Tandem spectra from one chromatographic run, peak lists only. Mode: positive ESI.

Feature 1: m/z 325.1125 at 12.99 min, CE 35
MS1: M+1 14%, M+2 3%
MAJOR (over 10%) | 127.027 145.009 163.042 253.019 259.018 268.150 270.981 288.224 288.996
MINOR (up to 10%) | 247.068 269.205 307.045

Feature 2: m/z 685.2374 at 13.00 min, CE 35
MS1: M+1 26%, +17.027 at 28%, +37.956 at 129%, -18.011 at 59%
MAJOR (over 10%) | 284.266 347.416 542.542 641.440

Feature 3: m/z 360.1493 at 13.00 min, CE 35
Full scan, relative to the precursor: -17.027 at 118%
MAJOR (over 10%) | 288.916 306.926 324.401 325.019 342.146 342.986
MINOR (up to 10%) | 127.012 144.988 162.938 179.994 197.936 306.265 323.373

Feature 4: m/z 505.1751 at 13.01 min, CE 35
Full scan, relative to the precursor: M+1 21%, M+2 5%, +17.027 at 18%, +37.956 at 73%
MAJOR (over 10%) | 268.132 325.193 335.230 460.834

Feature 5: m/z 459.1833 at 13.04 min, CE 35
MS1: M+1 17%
MAJOR (over 10%) | 135.022 145.075 177.120 269.159 270.746 278.883 297.087 307.349 309.219 325.040 343.038 414.332 415.495 440.212

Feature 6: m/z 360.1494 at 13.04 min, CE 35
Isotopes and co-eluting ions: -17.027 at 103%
MAJOR (over 10%) | 288.852 324.802 341.903 342.825
MINOR (up to 10%) | 144.974 162.937 179.989 198.129 307.064

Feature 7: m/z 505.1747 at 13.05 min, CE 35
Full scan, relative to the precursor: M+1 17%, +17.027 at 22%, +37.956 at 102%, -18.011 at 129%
MAJOR (over 10%) | 242.875 253.313 259.027 283.356 301.121 310.298 325.956 353.694 461.455 486.206 487.108
MINOR (up to 10%) | 328.814

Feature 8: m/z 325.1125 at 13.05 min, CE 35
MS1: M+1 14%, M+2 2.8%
MAJOR (over 10%) | 268.202 269.188 270.234
MINOR (up to 10%) | 213.089 290.059

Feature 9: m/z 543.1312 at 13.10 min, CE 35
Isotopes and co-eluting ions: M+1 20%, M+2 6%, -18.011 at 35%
MAJOR (over 10%) | 363.164 381.070

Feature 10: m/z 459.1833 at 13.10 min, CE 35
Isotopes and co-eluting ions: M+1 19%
MAJOR (over 10%) | 135.097 177.072 278.760 287.183 288.763 296.966 325.018 349.110 423.371 441.016
MINOR (up to 10%) | 221.246 387.144

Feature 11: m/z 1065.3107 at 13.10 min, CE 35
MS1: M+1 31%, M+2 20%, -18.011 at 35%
MAJOR (over 10%) | 975.127

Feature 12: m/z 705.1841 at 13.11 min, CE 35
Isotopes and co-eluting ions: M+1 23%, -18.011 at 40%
MAJOR (over 10%) | 525.300 543.210
MINOR (up to 10%) | 363.159 381.178

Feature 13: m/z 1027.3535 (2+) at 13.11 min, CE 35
MAJOR (over 10%) | 410.978 968.828

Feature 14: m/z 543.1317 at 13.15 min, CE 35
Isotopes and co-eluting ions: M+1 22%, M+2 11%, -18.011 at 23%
MAJOR (over 10%) | 363.099 381.113

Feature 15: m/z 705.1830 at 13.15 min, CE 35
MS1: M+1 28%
MAJOR (over 10%) | 381.208 525.209 543.255
MINOR (up to 10%) | 363.039

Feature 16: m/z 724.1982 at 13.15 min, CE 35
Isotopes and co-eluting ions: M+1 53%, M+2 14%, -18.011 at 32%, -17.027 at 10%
MAJOR (over 10%) | 521.657 561.095 585.596 693.424

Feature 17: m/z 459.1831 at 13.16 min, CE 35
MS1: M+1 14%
MAJOR (over 10%) | 135.110 278.986 296.997 323.249 324.856 326.946 329.127 354.177 369.123 377.989 405.484 427.209 440.368 441.165

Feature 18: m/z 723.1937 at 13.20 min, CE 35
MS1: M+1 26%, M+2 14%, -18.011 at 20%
MAJOR (over 10%) | 541.380 561.377 595.283 605.726

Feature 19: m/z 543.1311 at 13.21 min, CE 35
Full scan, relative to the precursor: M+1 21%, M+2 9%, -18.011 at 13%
MAJOR (over 10%) | 363.192 381.147

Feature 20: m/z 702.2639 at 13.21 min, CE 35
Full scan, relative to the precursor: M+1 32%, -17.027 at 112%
MAJOR (over 10%) | 540.743

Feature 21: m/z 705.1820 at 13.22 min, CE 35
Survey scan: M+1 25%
MAJOR (over 10%) | 525.206 543.289
MINOR (up to 10%) | 363.074 381.154

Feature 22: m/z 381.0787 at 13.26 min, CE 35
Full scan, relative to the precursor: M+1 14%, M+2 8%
MAJOR (over 10%) | 201.055 219.080

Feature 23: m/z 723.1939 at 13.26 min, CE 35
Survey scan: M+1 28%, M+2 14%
MAJOR (over 10%) | 504.775

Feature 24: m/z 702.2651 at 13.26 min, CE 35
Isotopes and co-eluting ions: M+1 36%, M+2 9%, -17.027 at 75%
MAJOR (over 10%) | 477.441 549.797 598.579 643.553

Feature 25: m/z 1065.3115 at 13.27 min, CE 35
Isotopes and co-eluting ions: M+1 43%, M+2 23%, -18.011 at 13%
MAJOR (over 10%) | 691.368 920.542 930.855

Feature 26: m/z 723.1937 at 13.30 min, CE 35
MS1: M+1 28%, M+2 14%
MAJOR (over 10%) | 307.664 441.029 535.420

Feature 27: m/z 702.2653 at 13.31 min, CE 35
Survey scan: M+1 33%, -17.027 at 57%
MAJOR (over 10%) | 432.596 665.365

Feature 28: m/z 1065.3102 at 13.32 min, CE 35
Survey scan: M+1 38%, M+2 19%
MAJOR (over 10%) | 698.426 699.463 920.522 935.802

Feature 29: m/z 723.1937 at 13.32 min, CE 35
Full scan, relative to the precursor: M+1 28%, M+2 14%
MAJOR (over 10%) | 257.852 376.301 443.149 643.856

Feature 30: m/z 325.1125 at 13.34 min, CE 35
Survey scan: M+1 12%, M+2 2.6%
MAJOR (over 10%) | 144.920 162.876 268.157 269.155 270.977 288.847
MINOR (up to 10%) | 127.009 252.941 259.012 307.030

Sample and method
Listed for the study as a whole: Petroselinum crispum, blank sample
Acquired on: LTQ-FT (Thermo Fisher Scientific)
This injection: treatment: cultivation shelf grown, 15N labeled; organism: Petroselinum crispum; tissue: shoot; cultivar: Paramount
Project: LC-MS analysis of parsley
